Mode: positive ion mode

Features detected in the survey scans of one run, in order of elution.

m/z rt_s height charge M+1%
393.210 540 1.0e4 - -
312.326 540 9.8e3 1 27
140.997 540 7.6e3 - -
167.992 540 6.5e3 - -
316.925 540 6.2e3 - -
425.214 541 5.8e3 1 28
236.070 541 4.4e3 1 14
261.130 541 7.4e3 - -
782.557 541 8.1e3 - -
166.102 544 7.3e3 - -
217.104 545 8.3e3 - -
220.026 545 6.0e3 - -
782.558 548 5.9e3 - -
806.564 551 4.9e3 - -
220.023 555 5.3e3 - -
147.931 556 2.0e4 - -
166.102 559 6.6e3 - -
220.026 560 5.2e3 - -
217.107 560 9.5e3 - -
781.549 560 4.5e3 - -
102.091 560 6.0e3 - -
220.023 563 5.2e3 1 18
217.107 564 1.0e4 - -
166.106 565 8.6e3 - -
220.026 566 5.4e3 - -
429.372 566 1.0e4 1 31
402.233 570 1.4e4 - -
316.928 570 7.9e3 - -
167.988 570 5.2e3 - -
318.926 570 4.7e3 - -
620.431 571 4.3e3 1 36
149.082 571 5.7e3 - -
236.070 571 4.5e3 - -
581.359 571 5.6e3 1 41
149.931 572 2.0e4 - -
488.353 572 4.8e3 - -
581.366 572 5.4e3 1 42
220.023 574 6.0e3 - -
261.130 574 1.0e4 - -
162.100 577 4.7e3 - -
236.073 578 4.9e3 - -
236.070 579 4.8e3 - -
217.104 581 1.3e4 - -
162.102 582 4.7e3 - -
429.372 584 8.1e3 1 37
405.256 585 1.1e4 - -
236.073 585 5.0e3 - -
361.236 586 5.2e3 - -
261.130 588 1.2e4 - -
361.234 590 4.7e3 - -
217.104 592 1.2e4 - -
220.026 593 5.4e3 - -
236.073 595 5.0e3 - -
361.237 597 4.9e3 - -
209.200 600 2.3e4 - -
338.340 600 1.2e4 - -
140.999 600 1.1e4 - -
310.309 600 8.1e3 - -
316.927 600 7.4e3 - -
167.992 600 6.9e3 - -
125.085 601 2.8e4 - -
261.130 601 1.3e4 - -
405.261 601 1.3e4 - -
124.202 601 6.8e3 - -
581.364 601 6.8e3 - -
413.265 601 5.3e3 - -
123.091 601 1.6e4 - -
236.073 602 5.8e3 - -
488.356 603 5.4e3 - -
760.584 604 7.0e3 - -
722.550 605 4.6e3 1 44
163.100 605 4.8e3 - -
236.070 606 6.5e3 - -
558.485 607 4.7e3 1 34
620.434 609 4.4e3 - -
137.107 610 4.8e3 - -
758.562 611 4.7e3 - -
576.407 612 6.8e3 - -
445.366 612 5.9e3 - -
229.141 613 1.0e4 - -
581.364 613 6.8e3 - -
217.104 614 1.3e4 - -
808.577 614 5.1e3 - -
581.363 614 6.9e3 - -
413.267 617 4.4e3 - -
236.070 621 6.8e3 - -
217.104 623 1.3e4 - -
236.070 626 6.6e3 - -
226.952 626 6.0e3 - -
226.948 626 5.3e3 - -
234.040 628 1.8e4 - -
220.023 628 6.1e3 - -
338.339 630 1.2e4 1 18
140.999 630 1.2e4 - -
167.992 630 7.2e3 - -
393.208 630 7.1e3 - -
111.091 631 1.6e4 1 10
150.102 631 7.5e3 - -
109.076 631 7.3e3 - -
97.076 631 9.8e3 - -
